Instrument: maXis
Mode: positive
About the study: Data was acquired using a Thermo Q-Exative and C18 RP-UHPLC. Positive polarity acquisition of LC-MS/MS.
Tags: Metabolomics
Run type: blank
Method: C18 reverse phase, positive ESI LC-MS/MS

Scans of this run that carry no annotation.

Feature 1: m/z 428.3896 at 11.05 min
m/e = 428.390 426.298 90.978 158.960 293.207 313.207 158.979 187.970 297.145 327.228 195.018 293.118 227.953 312.934 315.191 121.099 311.287 361.188 223.132 343.220 176.145 218.806
height = 100 15 10 9 9 9 8 8 8 8 7 7 7 7 7 7 7 7 7 7 7 6

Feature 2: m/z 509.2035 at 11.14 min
m/e = 327.226 325.210 328.225 256.257 373.228 343.230 135.014 158.964 258.115 301.177 311.041 177.009 190.983 116.993 425.143 444.166 273.075 230.985 305.091 316.153 397.307 507.314
height = 100 25 18 17 17 14 12 12 12 11 11 11 11 10 10 10 10 10 10 10 10 10

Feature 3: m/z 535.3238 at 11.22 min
m/e = 535.324 90.979 162.997 158.962 155.086 270.163 320.933 189.013 301.202 370.992 354.960 413.179 163.028 204.029 382.035 489.332 190.009 284.812 391.076 125.091 202.130 533.328
height = 100 27 20 14 12 10 10 10 10 10 10 10 10 10 10 9 9 9 9 9 9 9

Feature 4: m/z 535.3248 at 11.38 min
m/e = 535.326 91.914 163.001 533.413 90.976 151.010 210.990 271.111 351.079 372.935 199.058 335.063 111.046 199.819 221.001 215.067 436.661 345.208 298.919 309.193 318.977 408.127
height = 100 31 28 23 16 16 14 14 14 13 13 13 13 13 13 12 12 12 12 12 12 12

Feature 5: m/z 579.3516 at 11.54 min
m/e = 579.350 373.224 493.231 328.229 327.228 90.982 163.996 241.053 576.423 533.289 287.998 294.075 387.130 445.131 175.031 232.999 375.229 231.055 170.999 554.878 287.087 232.072
height = 100 14 14 11 10 10 10 9 9 9 9 9 8 8 8 8 8 8 8 8 7 7

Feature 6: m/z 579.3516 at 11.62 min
m/e = 579.351 373.228 327.225 90.977 163.003 280.028 184.023 413.320 107.965 184.889 221.011 374.241 331.086 438.154 308.962 271.140 576.379 375.011 242.080 233.072 333.122 274.104
height = 100 21 13 10 10 10 10 10 9 9 9 9 8 8 8 8 8 8 7 7 7 7

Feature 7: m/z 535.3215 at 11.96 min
m/e = 535.325 221.010 351.146 158.976 367.035 437.214 318.785 389.045 329.201 153.054 209.862 469.165 160.003 467.092 239.077 242.894 175.033 188.038 199.159 207.032 341.083 447.264
height = 100 14 13 13 12 12 12 12 12 11 11 11 11 11 11 11 10 10 10 10 10 10

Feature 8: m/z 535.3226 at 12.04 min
m/e = 535.324 90.976 533.341 91.983 533.412 533.313 247.248 301.136 230.979 235.085 349.397 532.866 190.903 357.231 111.044 257.005 367.244 437.205 162.016 231.103 311.914 409.175
height = 100 23 18 15 14 14 13 13 13 13 12 12 12 12 11 11 11 11 11 11 11 11

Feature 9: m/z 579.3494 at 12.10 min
m/e = 579.349 90.980 327.225 413.150 445.051 250.051 249.033 407.247 521.256 158.962 415.205 549.762 238.137 343.220 443.141 140.964 305.137 207.006 184.895 273.177 176.029 350.282
height = 100 16 13 13 11 10 10 10 10 10 10 9 9 9 9 9 9 9 9 9 8 8

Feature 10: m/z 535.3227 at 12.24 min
m/e = 535.321 158.965 409.188 90.979 124.117 533.306 237.000 408.789 117.129 207.123 135.044 226.990 300.911 327.270 240.034 206.877 508.320 218.914 259.093 504.982 176.002 178.987
height = 100 19 18 17 15 14 14 14 14 13 13 13 12 12 12 11 11 11 11 11 11 11

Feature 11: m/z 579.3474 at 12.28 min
m/e = 579.350 280.107 343.218 175.031 327.227 129.123 299.194 193.093 118.969 337.096 403.190 184.981 211.024 379.258 326.103 463.195 185.076 221.007 173.014 283.150 408.074 302.144
height = 100 16 16 16 14 12 12 12 11 11 11 11 11 11 11 11 11 11 10 10 10 10

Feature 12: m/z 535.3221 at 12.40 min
m/e = 535.322 301.214 401.266 99.121 239.050 163.005 491.097 128.983 272.941 316.150 174.997 230.977 302.152 491.335 226.948 301.137 172.077 231.019 375.016 183.024 193.887 203.064
height = 100 15 12 10 10 10 10 10 10 10 10 10 10 10 9 9 9 9 9 9 9 9
